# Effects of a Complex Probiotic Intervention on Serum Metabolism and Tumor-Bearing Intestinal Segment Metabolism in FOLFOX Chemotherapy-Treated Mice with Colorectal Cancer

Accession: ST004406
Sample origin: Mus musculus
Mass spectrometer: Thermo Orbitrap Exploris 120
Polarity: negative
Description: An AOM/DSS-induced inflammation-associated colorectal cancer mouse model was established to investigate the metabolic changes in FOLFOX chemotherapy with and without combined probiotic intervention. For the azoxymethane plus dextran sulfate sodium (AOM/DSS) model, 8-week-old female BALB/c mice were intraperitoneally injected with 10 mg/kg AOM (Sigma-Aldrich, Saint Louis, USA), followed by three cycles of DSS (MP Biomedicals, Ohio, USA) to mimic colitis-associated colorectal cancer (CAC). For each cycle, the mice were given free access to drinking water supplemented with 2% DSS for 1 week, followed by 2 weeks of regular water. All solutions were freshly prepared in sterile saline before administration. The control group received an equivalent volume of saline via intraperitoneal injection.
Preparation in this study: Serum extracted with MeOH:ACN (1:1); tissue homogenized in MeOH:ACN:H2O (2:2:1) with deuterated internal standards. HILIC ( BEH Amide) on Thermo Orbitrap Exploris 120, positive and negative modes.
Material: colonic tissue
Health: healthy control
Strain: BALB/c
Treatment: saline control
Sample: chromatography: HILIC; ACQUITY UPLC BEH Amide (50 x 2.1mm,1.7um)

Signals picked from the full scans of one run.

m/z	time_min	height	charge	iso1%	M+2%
416.155	0.74	2.8e5	-	-	-
473.274	0.74	2.6e5	-	-	-
908.547	0.74	2.5e5	-	-	-
934.567	0.74	2.4e5	-	-	-
112.012	0.74	2.2e5	-	-	-
205.028	0.75	9.8e5	-	-	-
250.056	0.75	8.2e5	-	-	-
91.055	0.75	5.8e5	-	-	-
346.040	0.75	2.7e5	-	-	-
443.095	0.75	2.3e5	-	-	-
287.007	0.75	2.2e5	-	-	-
247.984	0.75	2.2e5	-	-	-
907.568	0.75	2.2e5	-	-	-
923.595	0.75	2.0e5	-	-	-
688.490	0.75	1.6e5	-	-	-
249.062	0.76	7.0e5	-	-	-
172.024	0.76	5.5e5	-	-	-
162.040	0.76	4.4e5	-	-	-
260.040	0.76	3.9e5	-	-	-
375.183	0.76	2.9e5	-	-	-
363.066	0.76	2.8e5	-	-	-
545.258	0.76	2.2e5	-	-	-
93.973	0.76	1.9e5	-	-	-
280.066	0.76	1.6e5	-	-	-
893.560	0.76	1.5e5	-	-	-
936.583	0.76	1.4e5	-	-	-
138.986	0.76	1.4e5	-	-	-
118.014	0.77	1.0e6	-	-	-
80.965	0.77	4.0e5	-	-	-
170.996	0.77	2.8e5	-	-	-
211.133	0.77	2.4e5	-	-	-
85.029	0.78	1.4e6	-	-	-
145.014	0.78	9.3e5	-	-	-
262.027	0.78	7.9e5	-	-	-
83.013	0.78	7.6e5	-	-	-
130.022	0.78	5.9e5	-	-	-
197.006	0.78	5.6e5	-	-	-
327.997	0.78	2.6e5	-	-	-
184.985	0.78	2.4e5	-	-	-
676.301	0.78	1.7e5	-	-	-
481.255	0.78	1.4e5	-	-	-
275.040	0.78	1.3e5	-	-	-
381.030	0.79	7.9e5	1	17	-
316.005	0.79	5.2e5	-	-	-
171.986	0.79	4.7e5	-	-	-
300.032	0.79	3.7e5	-	-	-
212.980	0.79	3.2e5	-	-	-
386.032	0.79	2.6e5	-	-	-
537.287	0.79	2.5e5	-	-	-
761.579	0.79	1.9e5	-	-	-
496.262	0.79	1.7e5	-	-	-
169.011	0.80	8.4e5	-	-	-
87.012	0.80	6.5e5	-	-	-
298.979	0.80	2.1e5	-	-	-
206.031	0.80	2.0e5	-	-	-
485.276	0.80	1.9e5	-	-	-
253.991	0.80	1.7e5	-	-	-
185.118	0.80	1.7e5	-	-	-
402.006	0.80	1.6e5	-	-	-
212.017	0.80	1.4e5	-	-	-
465.284	0.82	1.5e6	1	28	-
405.263	0.82	5.5e5	-	-	-
468.258	0.82	4.8e5	-	-	-
174.991	0.82	4.5e5	-	-	-
596.305	0.82	3.7e5	-	-	-
283.005	0.82	3.2e5	-	-	-
501.248	0.82	2.6e5	-	-	-
312.002	0.82	2.5e5	-	-	-
187.959	0.82	2.5e5	-	-	-
114.936	0.82	2.1e5	-	-	-
224.980	0.82	2.0e5	-	-	-
297.073	0.82	1.9e5	-	-	-
113.991	0.82	1.9e5	-	-	-
224.041	0.82	1.7e5	-	-	-
251.040	0.82	1.6e5	-	-	-
304.028	0.82	1.5e5	-	-	-
94.029	0.82	1.4e5	-	-	-
87.045	0.83	1.3e6	-	-	-
227.091	0.83	1.2e6	-	-	-
383.045	0.83	1.1e6	1	15	-
393.227	0.83	5.2e5	-	-	-
143.071	0.83	5.1e5	-	-	-
369.006	0.83	3.6e5	-	-	-
87.013	0.83	3.0e5	-	-	-
367.211	0.83	1.9e5	-	-	-
272.943	0.83	1.8e5	-	-	-
384.980	0.83	1.6e5	-	-	-
316.997	0.83	1.6e5	-	-	-
290.944	0.84	1.2e6	1	16	-
495.258	0.84	5.6e5	-	-	-
432.222	0.84	4.2e5	-	-	-
209.006	0.84	2.8e5	-	-	-
333.984	0.84	2.4e5	-	-	-
305.012	0.84	2.3e5	-	-	-
333.009	0.84	1.7e5	-	-	-
127.001	0.84	1.6e5	-	-	-
244.997	0.84	1.6e5	-	-	-
560.269	0.84	1.3e5	-	-	-
329.232	0.85	1.1e6	-	-	-
330.012	0.85	1.1e6	1	11	-
307.028	0.85	5.4e5	-	-	-
175.024	0.85	4.2e5	-	-	-
283.950	0.85	2.8e5	-	-	-
72.993	0.85	2.6e5	-	-	-
561.253	0.85	2.0e5	-	-	-
121.999	0.85	2.0e5	-	-	-
521.257	0.85	2.0e5	-	-	-
337.039	0.85	2.0e5	-	-	-
145.086	0.85	1.9e5	-	-	-
323.002	0.85	1.7e5	-	-	-
308.954	0.85	1.6e5	-	-	-
173.118	0.86	1.6e6	-	-	-
282.008	0.86	1.4e6	-	-	-
333.206	0.86	7.6e5	-	-	-
417.051	0.86	7.4e5	-	-	-
389.057	0.86	7.1e5	-	-	-
297.982	0.86	6.5e5	-	-	-
198.028	0.86	6.3e5	-	-	-
358.006	0.86	6.0e5	-	-	-
222.963	0.86	5.6e5	-	-	-
393.028	0.86	5.6e5	-	-	-
433.024	0.86	5.2e5	-	-	-
502.141	0.86	4.3e5	-	-	-
373.980	0.86	3.9e5	-	-	-
128.035	0.86	3.6e5	-	-	-
288.928	0.86	3.2e5	-	-	-
409.002	0.86	3.2e5	-	-	-
298.961	0.86	3.1e5	-	-	-
382.959	0.86	2.7e5	-	-	-
366.985	0.86	2.6e5	-	-	-
272.933	0.86	2.4e5	-	-	-
410.055	0.86	2.3e5	-	-	-
426.028	0.86	2.0e5	-	-	-
342.995	0.86	1.8e5	-	-	-
270.945	0.86	1.7e5	-	-	-
458.957	0.86	1.7e5	-	-	-
114.934	0.86	1.6e5	-	-	-
518.001	0.86	1.5e5	-	-	-
349.957	0.86	1.5e5	-	-	-
219.989	0.86	1.4e5	-	-	-
358.969	0.86	1.3e5	-	-	-
292.030	0.86	1.3e5	-	-	-
276.036	0.87	9.6e5	1	12	-
154.025	0.87	7.4e5	-	-	-
299.924	0.87	1.9e5	-	-	-
182.988	0.87	1.4e5	-	-	-
583.308	0.88	1.6e6	1	40	-
479.299	0.88	1.2e6	1	33	-
183.015	0.88	9.6e5	-	-	-
454.279	0.88	8.3e5	1	29	-
476.259	0.88	8.1e5	-	-	-
324.073	0.88	7.2e5	-	-	-
587.282	0.88	6.7e5	1	31	-
451.305	0.88	6.5e5	1	24	-
492.235	0.88	6.1e5	1	46	-
675.297	0.88	4.8e5	-	-	-
320.072	0.88	3.7e5	-	-	-
552.259	0.88	3.6e5	-	-	-
84.009	0.88	3.0e5	-	-	-
497.288	0.88	2.9e5	-	-	-
195.066	0.88	2.8e5	-	-	-
517.256	0.88	2.5e5	-	-	-
604.307	0.88	2.2e5	-	-	-
203.022	0.88	1.7e5	-	-	-
355.065	0.88	1.6e5	-	-	-
85.004	0.88	1.5e5	-	-	-
257.077	0.89	7.5e5	-	-	-
557.258	0.89	7.0e5	1	24	-
473.288	0.89	6.7e5	-	-	-
258.024	0.89	5.8e5	-	-	-
275.051	0.89	5.1e5	-	-	-
489.259	0.89	4.4e5	-	-	-
603.253	0.89	4.2e5	-	-	-
569.331	0.89	3.0e5	-	-	-
238.937	0.89	2.8e5	-	-	-
427.261	0.89	2.6e5	-	-	-
471.258	0.89	2.5e5	-	-	-
485.200	0.89	1.6e5	-	-	-
401.208	0.89	1.5e5	-	-	-
135.980	0.89	1.4e5	-	-	-
622.264	0.89	1.3e5	-	-	-
237.060	0.89	1.3e5	-	-	-
376.305	0.90	1.1e6	-	-	-
574.285	0.90	8.7e5	-	-	-
575.267	0.90	8.5e5	1	35	-
446.238	0.90	6.9e5	-	-	-
282.028	0.90	3.3e5	-	-	-
465.245	0.90	2.8e5	-	-	-
331.053	0.90	2.7e5	-	-	-
468.220	0.90	2.6e5	-	-	-
484.194	0.90	2.1e5	-	-	-
116.035	0.90	1.4e5	-	-	-
579.240	0.92	1.8e5	-	-	-
481.219	0.92	1.7e5	-	-	-
365.266	0.92	1.5e5	-	-	-
351.055	0.92	1.4e5	-	-	-
96.009	0.92	1.4e5	-	-	-
117.055	0.93	4.6e5	-	-	-
145.050	0.93	1.6e5	-	-	-
146.024	0.93	1.6e5	-	-	-
271.075	0.93	1.4e5	-	-	-
479.229	0.93	1.3e5	-	-	-
288.011	0.94	1.9e5	-	-	-
199.022	0.94	1.6e5	-	-	-
466.983	0.94	1.5e5	-	-	-
97.040	0.94	1.5e5	-	-	-
402.006	0.94	1.5e5	-	-	-
165.055	0.95	1.6e6	1	9	-
207.952	0.95	4.6e5	-	-	-
255.011	0.95	3.8e5	-	-	-
181.011	0.95	3.4e5	-	-	-
281.088	0.95	2.3e5	-	-	-
119.016	0.95	1.7e5	-	-	-
290.986	0.95	1.6e5	-	-	-
114.056	0.95	1.6e5	-	-	-
201.025	0.96	9.9e5	1	13	-
113.024	0.96	8.2e5	-	-	-
143.991	0.96	5.0e5	-	-	-
72.009	0.96	4.3e5	-	-	-
183.986	0.96	2.3e5	-	-	-
257.986	0.96	2.0e5	-	-	-
199.959	0.96	1.8e5	-	-	-
568.250	0.96	1.6e5	-	-	-
143.071	0.96	1.6e5	-	-	-
179.988	0.96	1.6e5	-	-	-
275.012	0.96	1.5e5	-	-	-
225.926	0.96	1.3e5	-	-	-
451.009	0.96	1.3e5	-	-	-
265.066	0.97	6.5e5	-	-	-
131.034	0.97	5.9e5	-	-	-
272.038	0.97	4.6e5	-	-	-
376.087	0.97	4.5e5	-	-	-
262.092	0.97	4.3e5	-	-	-
196.985	0.97	2.6e5	-	-	-
413.056	0.97	2.6e5	-	-	-
385.234	0.97	2.2e5	-	-	-
223.926	0.97	2.0e5	-	-	-
393.113	0.97	2.0e5	-	-	-
270.985	0.97	1.9e5	-	-	-
453.284	0.97	1.7e5	-	-	-
158.988	0.97	1.6e5	-	-	-
217.970	0.97	1.5e5	-	-	-
112.040	0.97	1.5e5	-	-	-
194.990	0.97	1.4e5	-	-	-
243.898	0.97	1.4e5	-	-	-
323.061	0.97	1.3e5	-	-	-
156.990	0.98	1.7e6	-	-	-
217.002	0.98	9.4e5	-	-	-
159.029	0.98	4.8e5	-	-	-
144.030	0.98	3.0e5	-	-	-
172.957	0.98	1.9e5	-	-	-
159.965	0.98	1.9e5	-	-	-
161.913	0.98	1.5e5	-	-	-
219.977	0.98	1.4e5	-	-	-
162.939	0.99	8.0e5	-	-	-
235.973	0.99	2.5e5	-	-	-
179.038	0.99	1.6e5	-	-	-
212.040	0.99	1.6e5	-	-	-
154.947	0.99	1.5e5	-	-	-
311.221	1.01	5.4e5	1	21	-
248.034	1.01	1.6e5	-	-	-
124.991	1.02	7.5e5	-	-	-
209.045	1.02	1.6e5	-	-	-
149.045	1.03	1.3e6	-	-	-
209.066	1.03	5.1e5	-	-	-
221.029	1.03	2.7e5	-	-	-
132.946	1.03	2.3e5	-	-	-
209.948	1.04	1.7e6	1	11	16
238.048	1.04	1.0e6	-	-	-
135.920	1.04	9.2e5	-	-	-
121.944	1.04	7.5e5	-	-	-
116.972	1.04	6.2e5	-	-	-
154.036	1.04	3.9e5	-	-	-
240.045	1.04	3.4e5	-	-	-
137.917	1.04	3.3e5	-	-	-
118.969	1.04	2.2e5	-	-	-
168.033	1.04	2.2e5	-	-	-
134.047	1.04	1.8e5	-	-	-
186.984	1.04	1.8e5	-	-	-
774.541	1.04	1.4e5	-	-	-
340.079	1.05	1.1e6	1	13	30
135.894	1.05	7.3e5	-	-	-
227.007	1.05	6.6e5	-	-	-
224.067	1.05	3.7e5	-	-	-
195.945	1.05	3.3e5	-	-	-
132.900	1.05	3.0e5	-	-	-
236.092	1.05	2.8e5	-	-	-
180.934	1.05	2.4e5	-	-	-
168.857	1.05	2.4e5	-	-	-
150.886	1.05	2.3e5	-	-	-
245.006	1.05	2.2e5	-	-	-
244.022	1.05	2.2e5	-	-	-
96.969	1.05	2.2e5	-	-	-
171.888	1.05	2.1e5	-	-	-
137.891	1.05	2.1e5	-	-	-
501.193	1.05	1.8e5	-	-	-
228.977	1.05	1.7e5	-	-	-
180.016	1.05	1.7e5	-	-	-
532.260	1.05	1.7e5	-	-	-
411.087	1.05	1.6e5	-	-	-
123.902	1.05	1.6e5	-	-	-
485.090	1.05	1.5e5	-	-	-
130.957	1.05	1.4e5	-	-	-
885.547	1.05	1.3e5	-	-	-
211.919	1.05	1.3e5	-	-	-
369.227	1.06	1.1e6	-	-	-
182.929	1.06	6.6e5	-	-	-
421.215	1.06	5.5e5	1	25	-
409.090	1.06	5.2e5	-	-	-
112.896	1.06	4.0e5	-	-	-
464.313	1.06	3.9e5	-	-	-
768.532	1.06	3.1e5	1	49	40
737.535	1.06	3.1e5	1	47	-
454.279	1.06	3.0e5	-	-	-
155.910	1.06	2.9e5	-	-	-
794.542	1.06	2.6e5	-	-	-
816.529	1.06	2.3e5	1	44	46
152.883	1.06	2.2e5	-	-	-
166.860	1.06	2.1e5	-	-	-
490.329	1.06	2.1e5	-	-	-
157.908	1.06	2.0e5	-	-	-
182.834	1.06	1.7e5	-	-	-
266.043	1.06	1.7e5	-	-	-
167.834	1.06	1.7e5	-	-	-
535.259	1.06	1.5e5	-	-	-
208.028	1.06	1.5e5	-	-	-
796.544	1.06	1.4e5	-	-	-
792.529	1.06	1.3e5	-	-	-
367.044	1.07	7.4e5	-	-	-
146.866	1.07	2.5e5	-	-	-
144.869	1.07	2.0e5	-	-	-
844.559	1.07	1.9e5	1	64	-
208.997	1.08	1.5e5	-	-	-
97.965	1.10	2.9e5	-	-	-
1055.007	1.10	1.8e5	1	81	50
464.985	1.10	1.5e5	-	-	-
208.972	1.10	1.4e5	-	-	-
193.978	1.11	5.7e5	-	-	-
695.330	1.11	4.5e5	-	-	-
197.972	1.11	3.8e5	-	-	-
498.323	1.11	3.0e5	-	-	-
500.320	1.11	2.4e5	-	-	-
329.482	1.11	2.3e5	-	-	-
354.984	1.11	2.0e5	-	-	-
355.983	1.11	2.0e5	-	-	-
208.998	1.11	2.0e5	-	-	-
409.984	1.11	2.0e5	-	-	-
110.024	1.11	1.9e5	-	-	-
871.342	1.11	1.8e5	-	-	-
676.332	1.11	1.6e5	-	-	-
301.981	1.11	1.6e5	-	-	-
596.494	1.11	1.5e5	-	-	-
517.988	1.11	1.4e5	-	-	-
875.338	1.11	1.4e5	-	-	-
990.685	1.11	1.3e5	-	-	-
876.001	1.11	1.3e5	-	-	-
766.001	1.11	1.3e5	-	-	-
142.972	1.12	9.1e5	-	-	-
838.003	1.12	8.6e5	1	56	59
70.946	1.12	8.1e5	-	-	-
195.975	1.12	8.1e5	-	-	-
836.006	1.12	6.7e5	-	-	-
1050.015	1.12	5.5e5	1	76	-
72.943	1.12	5.2e5	-	-	-
980.676	1.12	4.1e5	-	-	-
785.000	1.12	3.6e5	1	40	33
1016.012	1.12	3.4e5	-	-	-
979.345	1.12	3.2e5	-	-	-
942.011	1.12	3.0e5	-	-	-
874.004	1.12	3.0e5	-	-	-
872.673	1.12	3.0e5	-	-	-
873.339	1.12	2.8e5	-	-	-
499.654	1.12	2.6e5	-	-	-
1017.343	1.12	2.4e5	-	-	-
926.341	1.12	2.3e5	-	-	-
697.327	1.12	2.3e5	-	-	-
328.483	1.12	2.3e5	-	-	-
1033.014	1.12	2.2e5	-	-	-
785.666	1.12	2.2e5	-	-	-
1054.678	1.12	2.1e5	-	-	-
356.981	1.12	2.0e5	-	-	-
1013.349	1.12	1.9e5	-	-	-
552.658	1.12	1.9e5	-	-	-
782.339	1.12	1.9e5	-	-	-
834.009	1.12	1.9e5	-	-	-
982.674	1.12	1.9e5	1	59	-
730.000	1.12	1.8e5	-	-	-
800.006	1.12	1.7e5	-	-	-
463.986	1.12	1.7e5	-	-	-
1026.016	1.12	1.6e5	-	-	-
927.674	1.12	1.6e5	-	-	-
677.663	1.12	1.6e5	-	-	-
490.488	1.12	1.5e5	-	-	-
692.001	1.12	1.5e5	-	-	-
1105.684	1.12	1.5e5	-	-	-
984.004	1.12	1.4e5	-	-	-
642.327	1.12	1.4e5	-	-	-
1031.683	1.12	1.4e5	-	-	-
1012.682	1.12	1.4e5	-	-	-
781.672	1.12	1.4e5	-	-	-
